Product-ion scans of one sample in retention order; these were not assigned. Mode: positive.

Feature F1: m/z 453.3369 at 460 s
(64.013,243)
(69.070,130)
(81.070,135)
(89.060,297)
(95.086,412)
(107.086,151)
(109.102,256)
(119.085,127)
(121.101,248)
(135.117,178)
(149.132,145)
(159.117,133)
(161.133,116)
(173.012,131)
(175.148,155)
(191.180,123)
(313.253,125)
(389.320,149)
(407.331,999)
(408.335,182)
(435.325,194)
(453.337,691)

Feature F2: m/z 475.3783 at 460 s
(69.070,93)
(81.070,175)
(83.086,106)
(93.070,55)
(95.086,395)
(107.086,312)
(109.101,380)
(111.117,66)
(121.101,115)
(123.117,121)
(125.096,644)
(135.117,115)
(137.132,82)
(143.107,63)
(149.132,136)
(153.091,159)
(163.148,97)
(171.102,999)
(172.105,64)
(177.164,74)
(191.180,84)
(205.195,128)

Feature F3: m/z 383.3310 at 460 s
(69.070,182)
(81.070,407)
(83.086,177)
(93.070,241)
(95.086,999)
(97.101,198)
(105.070,164)
(107.086,480)
(109.101,816)
(119.086,213)
(121.101,635)
(123.117,426)
(133.101,210)
(135.117,546)
(147.117,329)
(149.132,593)
(159.117,231)
(161.132,283)
(163.148,279)
(191.179,306)
(205.195,216)
(383.330,206)

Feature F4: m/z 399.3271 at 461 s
(69.070,333)
(81.070,359)
(95.086,933)
(107.086,623)
(109.101,772)
(119.086,343)
(121.101,779)
(123.117,444)
(133.101,461)
(135.117,496)
(147.117,613)
(149.132,368)
(159.117,298)
(161.133,376)
(163.148,387)
(165.127,416)
(175.148,262)
(177.164,785)
(201.164,333)
(203.179,999)
(221.190,564)
(381.316,243)

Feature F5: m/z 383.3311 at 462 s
(69.070,189)
(81.070,375)
(93.070,213)
(95.086,999)
(97.102,219)
(105.070,175)
(107.086,491)
(109.101,889)
(119.086,230)
(121.101,658)
(123.117,405)
(133.101,263)
(135.117,582)
(147.117,310)
(149.132,632)
(159.117,236)
(161.132,379)
(163.148,315)
(191.179,348)
(203.179,198)
(205.195,260)
(383.331,299)

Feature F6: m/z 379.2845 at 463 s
(57.071,52)
(93.070,211)
(105.070,59)
(107.086,427)
(109.101,46)
(119.086,45)
(121.065,125)
(133.101,536)
(135.117,223)
(161.096,511)
(179.107,999)
(180.111,50)
(197.118,49)

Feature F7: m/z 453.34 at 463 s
(69.070,251)
(81.070,250)
(95.086,829)
(107.086,506)
(109.102,609)
(111.117,232)
(119.086,564)
(121.101,457)
(123.117,206)
(133.101,601)
(135.117,370)
(147.117,252)
(159.117,187)
(161.133,223)
(179.107,229)
(191.179,232)
(203.179,999)
(297.185,278)
(299.237,201)
(315.196,207)
(435.326,547)
(453.337,535)

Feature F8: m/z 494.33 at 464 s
(81.032,83)
(82.003,32)
(109.102,36)
(110.034,164)
(433.308,783)
(434.311,491)
(435.313,51)
(449.340,45)
(475.319,56)
(476.321,41)
(494.332,999)

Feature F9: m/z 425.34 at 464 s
(69.071,354)
(81.070,516)
(83.086,244)
(95.086,999)
(97.102,254)
(107.086,516)
(109.102,904)
(119.086,337)
(121.101,586)
(123.117,428)
(133.101,340)
(135.117,503)
(137.133,523)
(147.117,361)
(149.133,400)
(159.117,241)
(161.133,318)
(173.133,270)
(175.148,233)
(191.180,356)
(203.180,263)
(215.180,273)

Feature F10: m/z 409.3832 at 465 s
(69.071,370)
(81.070,575)
(83.086,265)
(93.070,188)
(95.086,999)
(107.086,431)
(109.102,827)
(119.086,206)
(121.101,492)
(123.117,538)
(133.101,225)
(135.117,521)
(137.133,339)
(147.117,309)
(149.133,597)
(161.132,291)
(163.148,304)
(175.148,184)
(189.164,202)
(191.179,369)
(203.180,263)
(257.226,217)

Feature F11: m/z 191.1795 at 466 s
(55.055,60)
(57.071,34)
(67.055,31)
(69.071,215)
(79.055,32)
(81.071,106)
(83.086,118)
(93.070,185)
(95.086,594)
(96.089,34)
(97.102,105)
(107.086,338)
(109.101,368)
(121.101,669)
(122.105,36)
(123.117,54)
(133.101,35)
(135.117,558)
(149.082,66)
(149.133,164)
(151.097,35)
(191.179,999)

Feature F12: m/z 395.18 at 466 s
(57.071,68)
(98.097,999)
(116.972,161)
(116.985,80)
(131.000,88)
(145.016,84)
(157.016,56)
(158.995,199)
(167.037,62)
(170.995,116)
(173.011,288)
(174.990,286)
(177.006,155)
(181.052,70)
(182.154,146)
(185.011,114)
(187.026,78)
(189.006,305)
(195.068,49)
(199.027,81)
(203.022,88)
(311.117,496)

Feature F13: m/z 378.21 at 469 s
(57.071,41)
(89.060,66)
(237.057,71)
(255.067,68)
(257.082,58)
(331.133,48)
(333.151,267)
(335.167,999)
(336.168,100)
(337.182,602)
(338.184,47)
(353.177,120)
(355.193,366)

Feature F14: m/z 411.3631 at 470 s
(69.071,135)
(81.071,576)
(83.086,94)
(85.065,155)
(95.086,999)
(107.086,210)
(109.102,398)
(119.086,137)
(121.102,240)
(123.117,321)
(133.101,139)
(135.117,216)
(137.133,848)
(147.117,141)
(149.133,213)
(159.117,120)
(161.133,151)
(163.148,103)
(175.148,96)
(187.148,97)
(191.180,149)
(203.179,91)

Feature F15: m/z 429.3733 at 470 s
(69.070,177)
(71.050,155)
(81.070,348)
(93.070,158)
(95.086,999)
(107.086,438)
(109.102,629)
(113.097,159)
(119.086,271)
(121.101,511)
(123.117,307)
(133.101,335)
(135.117,548)
(147.117,399)
(149.132,433)
(161.133,338)
(163.148,428)
(175.148,220)
(189.164,356)
(191.180,655)
(203.180,293)
(311.295,275)

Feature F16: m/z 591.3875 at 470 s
(165.089,523)
(307.188,999)
(308.192,59)
(411.365,67)
(449.287,251)

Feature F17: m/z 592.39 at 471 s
(81.071,48)
(97.102,47)
(165.089,516)
(166.093,72)
(307.188,999)
(308.192,254)
(449.288,236)
(450.291,99)

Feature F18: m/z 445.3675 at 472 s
(57.071,622)
(63.975,282)
(69.070,691)
(71.086,577)
(81.070,999)
(83.086,444)
(85.102,436)
(93.070,453)
(95.086,947)
(97.101,433)
(107.086,469)
(109.101,538)
(121.101,377)
(123.117,265)
(131.085,312)
(133.101,321)
(135.117,403)
(145.101,342)
(147.117,339)
(149.132,364)
(159.117,285)
(163.148,303)

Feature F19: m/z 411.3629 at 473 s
(57.071,169)
(63.937,142)
(69.070,318)
(81.070,713)
(83.086,246)
(85.065,154)
(93.070,146)
(95.086,999)
(107.086,248)
(109.101,465)
(119.086,191)
(121.101,335)
(123.117,327)
(133.101,237)
(135.117,292)
(137.133,697)
(147.117,208)
(149.132,245)
(159.117,180)
(161.132,186)
(163.148,186)
(173.133,129)

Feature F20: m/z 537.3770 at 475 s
(69.070,42)
(193.120,213)
(211.131,999)
(212.134,56)
(349.235,230)
(381.261,778)
(382.264,82)
(537.375,126)

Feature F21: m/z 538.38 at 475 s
(193.120,186)
(211.130,999)
(212.134,173)
(349.235,206)
(350.238,68)
(381.261,621)
(382.264,234)
(538.380,41)

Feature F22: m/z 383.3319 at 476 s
(69.071,217)
(81.070,593)
(83.086,217)
(93.070,304)
(95.086,999)
(107.086,574)
(109.102,797)
(119.086,298)
(121.101,568)
(123.117,436)
(133.101,280)
(135.117,579)
(137.133,217)
(147.117,412)
(149.133,701)
(159.117,276)
(161.133,503)
(163.148,372)
(165.127,242)
(175.148,243)
(177.128,216)
(191.180,313)

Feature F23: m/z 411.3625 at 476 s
(57.071,398)
(69.070,639)
(71.086,363)
(81.070,999)
(83.086,387)
(93.070,375)
(95.086,945)
(97.102,276)
(105.070,424)
(107.086,433)
(109.101,491)
(119.086,320)
(121.101,394)
(123.117,308)
(133.101,360)
(135.117,326)
(145.101,386)
(147.117,341)
(149.132,280)
(157.101,519)
(159.117,416)
(175.112,334)

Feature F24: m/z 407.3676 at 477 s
(69.071,398)
(81.070,609)
(95.086,999)
(107.086,370)
(109.101,708)
(119.086,325)
(121.101,485)
(123.117,541)
(133.101,294)
(135.117,388)
(137.133,440)
(147.117,342)
(149.133,287)
(159.117,276)
(161.132,292)
(163.148,247)
(187.148,257)
(189.164,276)
(201.164,281)
(203.179,265)
(269.227,266)
(407.369,367)

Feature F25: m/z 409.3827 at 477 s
(69.070,299)
(81.070,507)
(83.086,204)
(93.070,198)
(95.086,999)
(107.086,407)
(109.101,815)
(119.086,262)
(121.101,498)
(123.117,440)
(133.101,279)
(135.117,372)
(137.132,246)
(147.117,305)
(149.132,477)
(161.132,335)
(163.148,353)
(175.148,197)
(189.164,300)
(191.179,271)
(203.179,271)
(217.195,183)

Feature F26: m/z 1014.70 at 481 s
(1013.696,953)
(1014.700,999)

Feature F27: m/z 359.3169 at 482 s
(55.055,100)
(57.034,88)
(57.071,999)
(63.958,89)
(63.962,130)
(67.055,179)
(69.071,207)
(71.086,829)
(81.071,351)
(83.086,221)
(85.102,557)
(95.086,576)
(97.102,203)
(109.102,275)
(111.118,70)
(123.118,107)

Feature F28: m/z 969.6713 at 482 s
(969.671,999)

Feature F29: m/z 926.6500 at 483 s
(925.643,999)
(926.647,983)

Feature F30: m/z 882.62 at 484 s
(881.617,999)
(882.620,921)

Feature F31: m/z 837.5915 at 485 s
(837.591,999)

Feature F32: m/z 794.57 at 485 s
(793.564,999)
(794.567,780)

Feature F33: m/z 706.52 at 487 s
(705.512,999)
(706.515,917)

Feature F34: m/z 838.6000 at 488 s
(837.591,999)
(838.595,867)

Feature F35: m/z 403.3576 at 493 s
(69.071,167)
(71.050,124)
(81.070,264)
(83.086,88)
(85.065,116)
(93.070,107)
(95.086,999)
(107.086,233)
(109.102,831)
(111.081,340)
(111.117,165)
(119.086,100)
(121.101,253)
(123.117,254)
(133.101,108)
(135.117,270)
(149.133,300)
(163.148,192)
(177.164,125)
(205.195,425)
(283.263,612)
(284.267,199)

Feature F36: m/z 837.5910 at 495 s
(95.086,7)
(837.587,999)

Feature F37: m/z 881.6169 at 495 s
(81.070,11)
(441.373,20)
(596.326,10)
(597.434,18)
(881.610,999)

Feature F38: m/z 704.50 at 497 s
(89.060,10)
(419.225,39)
(420.229,12)
(704.500,999)

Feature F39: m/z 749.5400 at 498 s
(81.070,9)
(236.150,27)
(463.252,5)
(464.256,10)
(474.379,21)
(512.360,10)
(749.534,999)

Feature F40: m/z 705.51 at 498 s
(81.070,6)
(419.226,14)
(420.228,16)
(705.508,999)

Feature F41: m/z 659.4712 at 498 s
(375.199,29)
(376.202,7)
(659.471,999)

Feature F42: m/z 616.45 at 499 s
(331.172,36)
(332.177,8)
(616.448,999)

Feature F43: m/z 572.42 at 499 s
(287.146,38)
(288.150,7)
(572.422,999)

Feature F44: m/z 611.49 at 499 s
(89.060,146)
(133.086,41)
(311.295,999)
(312.298,375)

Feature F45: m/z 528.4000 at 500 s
(63.976,17)
(243.120,25)
(528.396,999)

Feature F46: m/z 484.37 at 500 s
(63.908,29)
(89.060,9)
(199.094,16)
(484.370,999)

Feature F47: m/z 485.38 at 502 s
(89.060,11)
(485.379,999)

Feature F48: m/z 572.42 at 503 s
(89.060,21)
(287.146,36)
(572.421,999)

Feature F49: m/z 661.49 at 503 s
(89.060,5)
(661.485,999)

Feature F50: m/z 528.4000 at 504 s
(57.071,9)
(63.970,27)
(63.974,14)
(89.060,20)
(243.120,28)
(528.395,999)

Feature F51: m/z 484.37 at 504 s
(57.070,15)
(89.060,27)
(484.369,999)

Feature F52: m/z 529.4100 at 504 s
(81.070,5)
(89.060,8)
(529.406,999)

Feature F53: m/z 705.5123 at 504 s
(63.845,10)
(63.848,54)
(81.071,5)
(96.775,12)
(705.511,999)

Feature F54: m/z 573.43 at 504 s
(89.060,8)
(109.101,5)
(137.060,6)
(154.086,12)
(573.432,999)

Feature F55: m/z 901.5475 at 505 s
(499.214,246)
(500.214,47)
(501.230,169)
(517.224,80)
(518.231,42)
(527.208,154)
(529.224,206)
(545.219,999)
(546.222,209)
(555.204,77)
(573.213,391)
(574.217,80)
(605.240,79)

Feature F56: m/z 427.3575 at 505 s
(57.071,421)
(69.070,635)
(71.086,421)
(81.070,680)
(83.086,419)
(95.086,999)
(97.102,341)
(107.086,513)
(109.101,679)
(121.101,322)
(123.117,488)
(133.101,349)
(135.117,379)
(145.101,562)
(147.117,722)
(149.132,301)
(159.117,548)
(161.133,461)
(199.148,304)
(241.195,337)
(381.351,628)
(427.351,325)

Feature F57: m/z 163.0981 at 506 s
(54.035,889)
(81.045,735)
(95.061,116)
(97.077,52)
(107.086,49)
(113.964,50)
(120.056,44)
(121.064,91)
(121.077,56)
(122.072,999)
(123.080,78)
(136.087,391)
(140.082,64)
(163.098,920)

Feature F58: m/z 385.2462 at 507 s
(71.086,40)
(102.013,373)
(118.974,67)
(160.995,761)
(273.121,999)
(274.123,61)
(385.246,302)

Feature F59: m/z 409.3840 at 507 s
(69.071,171)
(81.071,563)
(83.086,142)
(95.086,999)
(107.086,255)
(109.102,661)
(119.086,133)
(121.102,319)
(123.117,417)
(133.101,154)
(135.117,290)
(137.133,509)
(147.117,180)
(149.133,291)
(161.133,196)
(163.148,207)
(189.164,149)
(191.180,140)
(203.180,154)
(229.195,296)
(257.227,133)
(409.384,156)

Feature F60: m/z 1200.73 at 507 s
(288.097,143)
(357.167,60)
(365.136,61)
(383.147,777)
(384.150,225)
(583.363,52)
(611.356,999)
(612.360,516)
(613.363,46)

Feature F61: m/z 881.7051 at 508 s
(81.070,6)
(95.086,15)
(109.101,7)
(597.434,40)
(881.698,999)

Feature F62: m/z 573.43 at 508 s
(89.060,7)
(95.086,6)
(105.070,5)
(109.102,7)
(121.102,6)
(573.433,999)

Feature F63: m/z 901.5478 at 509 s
(499.213,219)
(501.230,176)
(517.223,72)
(527.208,164)
(529.223,210)
(545.219,999)
(546.221,170)
(555.202,63)
(573.213,341)
(574.215,56)
(605.241,75)

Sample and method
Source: Euphorbiaceae
Acquired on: Q-Exactive Plus
Preparation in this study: Crude EtOAc extracts of plant material; LC-MS/MS on Q-Exactive Plus, data-dependent MS2, positive ionisation.
Setting: New Caledonia
Method: Q-Exactive Plus, ddMS2, positive mode
Material: plant crude extract
Extract: ethyl acetate
Data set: New Caledonian Euphorbiaceae part2
